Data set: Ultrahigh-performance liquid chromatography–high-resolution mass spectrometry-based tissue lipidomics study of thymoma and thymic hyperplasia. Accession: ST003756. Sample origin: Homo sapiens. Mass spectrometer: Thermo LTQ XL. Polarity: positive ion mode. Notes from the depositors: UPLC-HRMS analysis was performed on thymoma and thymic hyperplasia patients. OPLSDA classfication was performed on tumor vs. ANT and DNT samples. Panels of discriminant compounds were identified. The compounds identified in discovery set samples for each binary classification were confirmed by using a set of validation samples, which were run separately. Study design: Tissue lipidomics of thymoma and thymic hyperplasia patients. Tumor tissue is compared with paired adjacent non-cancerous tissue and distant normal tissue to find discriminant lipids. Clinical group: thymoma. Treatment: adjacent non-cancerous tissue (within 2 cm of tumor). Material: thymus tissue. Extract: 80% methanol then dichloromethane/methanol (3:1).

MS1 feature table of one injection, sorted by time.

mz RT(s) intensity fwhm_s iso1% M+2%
355.038 540 1.4e3 18 - -
294.206 540 1.4e3 15 - -
101.070 540 1.2e3 24 - -
241.514 540 1.1e3 13 - -
174.156 541 1.2e3 9 - -
452.921 542 1.2e3 16 - -
101.107 543 1.5e3 21 - -
352.232 543 1.4e3 37 - -
141.065 543 1.3e3 6 - -
325.065 543 1.2e3 44 - -
169.075 543 1.2e3 15 - -
600.517 545 3.6e3 51 - -
202.143 545 1.6e3 42 - -
178.158 545 1.4e3 15 - -
196.835 545 1.1e3 16 - -
280.096 545 1.1e3 18 - -
196.755 547 5.3e3 21 - -
198.642 547 3.1e3 15 - -
156.101 547 2.1e3 19 - -
281.117 547 1.7e3 25 - -
283.282 547 1.5e3 24 - -
102.132 547 1.5e3 18 - -
272.258 547 1.4e3 10 - -
468.387 547 1.3e3 7 - -
302.268 547 1.1e3 19 - -
687.559 547 1.1e3 8 - -
196.125 547 1.1e3 6 - -
966.048 548 1.7e3 13 - -
155.081 548 1.7e3 16 - -
315.447 548 1.3e3 13 - -
246.169 548 1.1e3 14 - -
170.066 549 2.4e3 87 - -
362.325 549 1.1e3 10 - -
391.272 550 1.5e3 38 - -
142.049 550 1.4e3 29 - -
174.163 550 1.3e3 18 - -
169.133 550 1.2e3 14 - -
550.626 551 6.8e3 69 - -
257.174 551 1.9e3 70 - -
336.310 551 1.9e3 50 - -
296.258 551 1.4e3 51 - -
142.122 551 1.3e3 17 - -
153.102 551 1.2e3 6 - -
185.128 551 1.2e3 7 - -
294.206 552 1.4e3 24 - -
312.929 552 1.4e3 49 - -
274.200 552 1.2e3 19 - -
196.756 553 5.2e3 6 - -
198.640 553 3.5e3 9 - -
429.364 553 2.1e3 11 - -
781.634 553 1.7e3 17 - -
306.242 553 1.6e3 38 - -
126.091 553 1.4e3 8 - -
130.049 553 1.2e3 21 - -
336.007 555 3.3e3 19 - -
132.065 555 1.5e3 70 - -
685.201 555 1.5e3 54 - -
414.319 555 1.4e3 7 - -
157.133 556 1.7e3 9 - -
532.352 556 1.6e3 38 - -
134.080 556 1.5e3 11 - -
162.148 556 1.3e3 16 - -
258.169 556 1.2e3 17 - -
476.304 556 1.2e3 21 - -
116.126 556 1.1e3 6 - -
634.450 557 1.4e3 30 - -
299.305 557 1.3e3 21 - -
156.138 557 1.2e3 38 - -
356.940 558 2.5e3 15 - -
184.985 558 2.3e3 33 - -
794.576 558 2.2e3 8 - -
966.064 558 1.7e3 11 - -
183.112 558 1.4e3 25 - -
241.518 558 1.4e3 11 - -
157.133 559 3.2e3 15 - -
167.154 559 1.9e3 29 - -
238.050 559 1.7e3 38 - -
129.065 559 1.5e3 30 - -
198.650 559 1.5e3 10 - -
301.140 559 1.3e3 25 - -
190.830 559 1.1e3 10 - -
196.750 560 4.7e3 5 - -
909.255 560 1.7e3 10 - -
242.174 560 1.5e3 68 - -
104.125 560 1.4e3 19 - -
332.330 561 1.4e3 15 - -
380.336 561 1.4e3 18 - -
147.055 561 1.4e3 41 - -
194.060 563 2.2e3 9 - -
678.475 563 2.0e3 8 - -
452.921 563 1.4e3 10 - -
126.110 563 1.3e3 23 - -
258.206 563 1.2e3 11 - -
315.449 563 1.1e3 5 - -
137.107 563 1.1e3 32 - -
417.375 563 1.1e3 14 - -
198.643 564 3.4e3 31 - -
834.236 564 2.1e3 62 - -
780.631 564 2.1e3 29 - -
614.596 564 2.0e3 40 - -
502.371 564 1.8e3 65 - -
131.162 564 1.4e3 26 - -
302.232 564 1.4e3 9 - -
272.258 564 1.2e3 6 - -
275.117 564 1.1e3 16 - -
283.282 564 1.1e3 11 - -
101.070 565 1.5e3 16 - -
177.030 565 1.4e3 27 - -
686.199 565 1.3e3 9 - -
204.123 565 1.2e3 10 - -
157.169 565 1.2e3 18 - -
198.640 566 3.2e3 6 - -
279.093 566 2.2e3 23 - -
281.117 566 1.7e3 11 - -
375.365 566 1.5e3 25 - -
155.117 566 1.4e3 31 - -
251.959 566 1.4e3 9 - -
153.102 566 1.3e3 35 - -
122.080 567 1.8e3 47 - -
166.122 568 1.6e3 26 - -
127.049 568 1.3e3 29 - -
151.086 568 1.2e3 7 - -
640.620 569 3.1e3 68 - -
414.319 569 1.5e3 30 - -
259.965 569 1.2e3 9 - -
104.114 569 1.1e3 14 - -
794.565 571 2.3e3 9 - -
120.055 571 1.1e3 13 - -
710.515 572 4.9e3 64 - -
273.493 572 3.8e3 23 - -
736.539 572 3.0e3 36 - -
356.939 572 3.0e3 30 - -
760.218 572 1.7e3 11 - -
166.107 572 1.4e3 21 - -
388.253 572 1.3e3 19 - -
246.170 572 1.2e3 18 - -
444.403 572 1.1e3 7 - -
198.645 573 3.1e3 19 - -
380.335 573 1.3e3 6 - -
230.175 573 1.2e3 13 - -
182.103 573 1.1e3 9 - -
794.576 574 2.3e3 10 - -
966.014 574 1.8e3 6 - -
618.250 574 1.7e3 8 - -
592.369 574 1.6e3 14 - -
126.091 574 1.5e3 32 - -
159.149 574 1.5e3 24 - -
256.263 574 1.3e3 18 - -
598.601 574 1.3e3 9 - -
1142.258 574 1.2e3 14 - -
132.137 574 1.1e3 10 - -
737.543 575 2.1e3 41 - -
601.520 575 1.9e3 48 - -
663.450 575 1.9e3 62 62 -
181.101 575 1.8e3 35 - -
114.110 575 1.5e3 56 - -
209.023 575 1.5e3 32 - -
101.107 575 1.3e3 25 - -
909.253 575 1.2e3 22 - -
217.190 576 1.4e3 25 - -
251.959 576 1.1e3 18 - -
681.480 577 5.4e3 53 - -
429.333 577 2.2e3 5 - -
286.237 577 2.0e3 37 - -
132.112 577 1.5e3 47 - -
134.002 577 1.4e3 11 - -
142.122 577 1.2e3 23 - -
258.206 577 1.2e3 15 - -
218.139 580 3.1e3 8 - -
120.101 580 3.0e3 7 - -
146.117 580 2.9e3 42 - -
215.164 580 1.5e3 71 - -
340.924 580 1.4e3 17 - -
288.216 580 1.4e3 9 - -
781.636 580 1.3e3 10 - -
384.338 580 1.3e3 11 - -
211.144 580 1.1e3 9 - -
139.086 581 1.7e3 57 - -
155.081 581 1.4e3 34 - -
115.049 581 1.3e3 21 - -
686.196 581 1.1e3 9 - -
314.341 581 1.1e3 13 - -
198.649 582 3.9e3 9 - -
465.375 582 1.8e3 86 - -
182.117 582 1.6e3 94 - -
432.278 582 1.3e3 51 - -
177.030 582 1.2e3 15 - -
210.133 582 1.2e3 22 - -
268.075 583 2.1e3 66 - -
294.206 583 1.4e3 36 - -
170.117 583 1.4e3 18 - -
169.075 583 1.2e3 6 - -
391.273 584 1.8e3 19 - -
267.065 584 1.6e3 33 - -
141.101 584 1.5e3 11 - -
494.967 584 1.5e3 38 - -
393.289 584 1.5e3 22 - -
122.080 584 1.4e3 9 - -
256.180 584 1.3e3 35 - -
597.598 585 5.9e3 57 - -
